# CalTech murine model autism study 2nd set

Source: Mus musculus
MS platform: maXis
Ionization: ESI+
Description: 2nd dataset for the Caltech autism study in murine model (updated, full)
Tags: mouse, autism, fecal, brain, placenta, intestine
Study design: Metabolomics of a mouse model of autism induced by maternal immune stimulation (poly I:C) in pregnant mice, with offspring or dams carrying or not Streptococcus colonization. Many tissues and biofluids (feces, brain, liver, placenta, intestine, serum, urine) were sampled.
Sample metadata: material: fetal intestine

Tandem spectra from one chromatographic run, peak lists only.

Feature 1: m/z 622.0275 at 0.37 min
ABUNDANT [above 30% of base peak]:
622.0308
LESS ABUNDANT [10-30%]:
540.0090
LOW ABUNDANCE [below 10%]:
125.9948; 163.0049; 182.9689; 235.9577; 246.9214; 247.9318; 252.9327; 267.9515; 289.9438; 291.9453; 311.9566; 327.9624; 338.8263; 352.9495; 353.9584; 373.9969; 393.9627; 413.9863; 414.4601; 448.8928; 455.7728; 457.9969; 475.9341; 477.9908; 534.1713; 558.0104

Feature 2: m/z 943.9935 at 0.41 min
ABUNDANT [above 30% of base peak]:
944.0021
LESS ABUNDANT [10-30%]:
384.8547; 399.9534; 449.7275; 578.9473; 594.2612; 725.4238; 763.8923; 774.7969; 822.2471
LOW ABUNDANCE [below 10%]:
458.9062; 504.9156; 547.9073; 562.8938; 566.8491; 583.2873; 600.8699; 616.8220; 686.1213; 692.8161; 693.7361; 724.0958; 763.8386; 784.5651; 803.2008; 848.9073; 886.5327; 919.4838

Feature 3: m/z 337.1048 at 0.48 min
ABUNDANT [above 30% of base peak]:
337.1030
LESS ABUNDANT [10-30%]:
177.0412; 187.9693; 229.9898; 276.1135; 286.9315; 289.9509; 292.0269; 327.9742; 335.1620
LOW ABUNDANCE [below 10%]:
210.8728; 227.0501; 271.1311; 272.8772; 292.9669; 301.9539

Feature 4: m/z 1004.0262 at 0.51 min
ABUNDANT [above 30% of base peak]:
943.9910
LESS ABUNDANT [10-30%]:
944.9675; 945.0000
LOW ABUNDANCE [below 10%]:
89.1075; 395.0944; 409.9482; 482.7341; 565.9736; 726.8192; 750.7935; 773.7620; 789.9832; 791.1094; 791.8092; 827.7230; 851.1151; 859.8799; 888.6049; 917.9847; 921.9828; 943.8907; 945.9991; 978.0031

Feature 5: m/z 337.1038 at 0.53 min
ABUNDANT [above 30% of base peak]:
337.1011
LESS ABUNDANT [10-30%]:
229.9421; 243.0722; 269.9543
LOW ABUNDANCE [below 10%]:
194.9285; 278.9857; 308.0347; 322.0541; 323.9044; 329.1832; 333.1467

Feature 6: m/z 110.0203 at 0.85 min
ABUNDANT [above 30% of base peak]:
78.0006; 87.0040; 96.0082; 96.9986; 99.0096

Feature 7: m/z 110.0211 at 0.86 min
ABUNDANT [above 30% of base peak]:
87.0047; 96.0096; 99.0121
LESS ABUNDANT [10-30%]:
95.0125; 110.0210
LOW ABUNDANCE [below 10%]:
98.0129

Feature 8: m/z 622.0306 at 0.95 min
ABUNDANT [above 30% of base peak]:
622.0278
LESS ABUNDANT [10-30%]:
540.0074
LOW ABUNDANCE [below 10%]:
168.9391; 228.9125; 245.9319; 250.9169; 254.9295; 262.9750; 269.9350; 272.9319; 329.9578; 330.9648; 331.2235; 353.9583; 413.9517; 429.3265; 436.0020; 455.9886; 474.2357; 475.9949; 476.9268; 477.9867; 478.9932; 480.4721; 520.4196; 540.9966; 547.3294; 558.0353

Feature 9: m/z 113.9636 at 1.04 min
ABUNDANT [above 30% of base peak]:
113.9639
LESS ABUNDANT [10-30%]:
90.9501; 100.9380

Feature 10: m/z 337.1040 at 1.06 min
ABUNDANT [above 30% of base peak]:
337.1062
LESS ABUNDANT [10-30%]:
151.0989; 204.9482; 221.0358; 291.0074; 331.2259
LOW ABUNDANCE [below 10%]:
184.9596; 198.9923; 228.9096; 232.9574; 292.0972; 296.8968; 298.0455; 335.1650

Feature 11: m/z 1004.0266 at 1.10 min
ABUNDANT [above 30% of base peak]:
943.9886
LESS ABUNDANT [10-30%]:
83.0250; 859.9109; 880.4909
LOW ABUNDANCE [below 10%]:
458.9494; 459.5446; 482.5035; 505.9875; 624.6863; 658.5507; 658.7650; 677.7207; 697.2206; 750.3266; 757.6697; 778.9445; 842.9363; 851.7316; 864.6262; 907.3663; 936.3096; 943.7921; 943.8413; 945.0025; 945.9692; 946.5602; 949.0009; 962.0350

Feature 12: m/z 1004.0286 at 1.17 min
ABUNDANT [above 30% of base peak]:
943.9963
LESS ABUNDANT [10-30%]:
541.1220; 585.3492; 601.8970; 944.9937
LOW ABUNDANCE [below 10%]:
84.0831; 84.9096; 115.0401; 385.2362; 453.3357; 574.0927; 609.2735; 624.8141; 636.7258; 644.8079; 706.1912; 723.7982; 746.9230; 758.7673; 784.9233; 808.6849; 847.7084; 871.5316; 928.9849; 943.8670; 944.9044; 945.8968; 949.2664

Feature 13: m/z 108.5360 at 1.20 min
ABUNDANT [above 30% of base peak]:
98.5120
LESS ABUNDANT [10-30%]:
97.5127
LOW ABUNDANCE [below 10%]:
92.1932; 94.0240; 96.0130; 106.0001

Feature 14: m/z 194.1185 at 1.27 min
ABUNDANT [above 30% of base peak]:
194.1161
LESS ABUNDANT [10-30%]:
135.0511; 148.9915
LOW ABUNDANCE [below 10%]:
84.9583; 102.9465; 116.9637; 118.9412; 128.9866; 170.9988

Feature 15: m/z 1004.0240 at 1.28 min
ABUNDANT [above 30% of base peak]:
943.9951
LESS ABUNDANT [10-30%]:
84.0771; 358.4383; 465.9438; 615.4294; 722.6384; 793.5734; 806.3011; 815.3466; 943.8323; 944.1472; 944.2747; 944.9923; 946.0013
LOW ABUNDANCE [below 10%]:
487.7667; 591.4734; 664.2493; 689.9473; 740.8038; 789.9724; 810.8604; 829.1517; 904.6887; 912.6152; 945.8983; 998.6803

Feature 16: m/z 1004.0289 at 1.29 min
ABUNDANT [above 30% of base peak]:
943.9925
LESS ABUNDANT [10-30%]:
399.8557; 528.3067; 568.3382; 595.7499; 808.8748; 945.0027
LOW ABUNDANCE [below 10%]:
435.4545; 483.9542; 495.5319; 564.6708; 642.8024; 663.7747; 669.6622; 669.9260; 752.6910; 766.6543; 776.6244; 785.2523; 838.3810; 856.6650; 865.0934; 943.6268; 944.6532; 944.9280; 945.2302; 945.9319; 945.9944

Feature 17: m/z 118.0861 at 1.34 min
ABUNDANT [above 30% of base peak]:
118.0844
LESS ABUNDANT [10-30%]:
117.9791

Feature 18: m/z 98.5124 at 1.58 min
ABUNDANT [above 30% of base peak]:
87.0045; 90.9452; 96.0112

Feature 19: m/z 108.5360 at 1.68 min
ABUNDANT [above 30% of base peak]:
87.0047; 96.0073
LESS ABUNDANT [10-30%]:
96.0402; 105.8965

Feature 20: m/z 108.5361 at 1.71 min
ABUNDANT [above 30% of base peak]:
87.0057; 98.5125
LOW ABUNDANCE [below 10%]:
95.0114; 97.5166

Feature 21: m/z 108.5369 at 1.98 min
ABUNDANT [above 30% of base peak]:
87.0045; 96.0129
LESS ABUNDANT [10-30%]:
85.9887; 86.0022; 86.9865; 90.9032; 90.9337; 95.0106; 100.0154; 105.0164

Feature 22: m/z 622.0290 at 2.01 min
ABUNDANT [above 30% of base peak]:
622.0323
LESS ABUNDANT [10-30%]:
540.0027
LOW ABUNDANCE [below 10%]:
123.9944; 136.0660; 180.9594; 229.9194; 245.9304; 246.9145; 248.9839; 289.9446; 310.9109; 311.9446; 316.9463; 329.9615; 329.9906; 331.9255; 331.9587; 373.6816; 415.9626; 455.9878; 475.3722; 476.0055; 503.9726; 540.8310; 542.9133; 545.2838; 546.0137; 558.0140

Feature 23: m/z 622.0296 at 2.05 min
ABUNDANT [above 30% of base peak]:
622.0297
LESS ABUNDANT [10-30%]:
539.9987
LOW ABUNDANCE [below 10%]:
126.9979; 182.9696; 206.9712; 227.9249; 233.0028; 245.9418; 268.9925; 269.9366; 307.8798; 331.9502; 349.9664; 354.9987; 373.9575; 451.8571; 455.9798; 456.9756; 475.9966; 477.9786; 478.3706; 495.9779; 526.4896; 547.8256; 557.7389; 558.0187; 597.8196; 602.0166

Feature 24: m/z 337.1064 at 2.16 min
ABUNDANT [above 30% of base peak]:
337.1061
LOW ABUNDANCE [below 10%]:
176.9861; 189.0674; 191.9437; 234.9560; 245.0728; 257.0042; 263.0173; 263.9756; 298.9876; 299.0383; 310.9499; 331.2114; 335.1718

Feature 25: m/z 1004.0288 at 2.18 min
ABUNDANT [above 30% of base peak]:
943.9810
LESS ABUNDANT [10-30%]:
389.4221; 593.1210; 797.4374; 874.6898; 930.2497; 943.8335; 944.9557; 945.0276
LOW ABUNDANCE [below 10%]:
176.0252; 272.0227; 468.7332; 495.3276; 501.5334; 545.4882; 569.7230; 675.9491; 676.8936; 757.7990; 808.9598; 823.3493; 828.3289; 837.7181; 897.7375; 899.7740; 911.8109; 953.2351; 961.8510

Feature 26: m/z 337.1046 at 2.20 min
ABUNDANT [above 30% of base peak]:
337.1045
LESS ABUNDANT [10-30%]:
255.9864; 308.2486; 309.1213
LOW ABUNDANCE [below 10%]:
110.9719; 171.0136; 235.1035; 252.9424; 257.9517; 264.9262; 269.0723; 290.8789; 294.9082; 294.9953; 297.1364; 331.2169

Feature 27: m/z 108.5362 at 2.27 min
ABUNDANT [above 30% of base peak]:
87.0032; 96.0110
LESS ABUNDANT [10-30%]:
81.0364; 95.0117

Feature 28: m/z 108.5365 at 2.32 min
ABUNDANT [above 30% of base peak]:
87.0040; 96.0092; 105.0137

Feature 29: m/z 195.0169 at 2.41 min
ABUNDANT [above 30% of base peak]:
135.0434
LESS ABUNDANT [10-30%]:
97.9891; 110.0053; 113.0247; 128.9855; 130.9571; 137.0124; 149.0092; 166.9533; 167.1720; 172.9720; 184.1358; 185.0255

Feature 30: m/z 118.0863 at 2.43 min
ABUNDANT [above 30% of base peak]:
118.0864
LOW ABUNDANCE [below 10%]:
91.9472
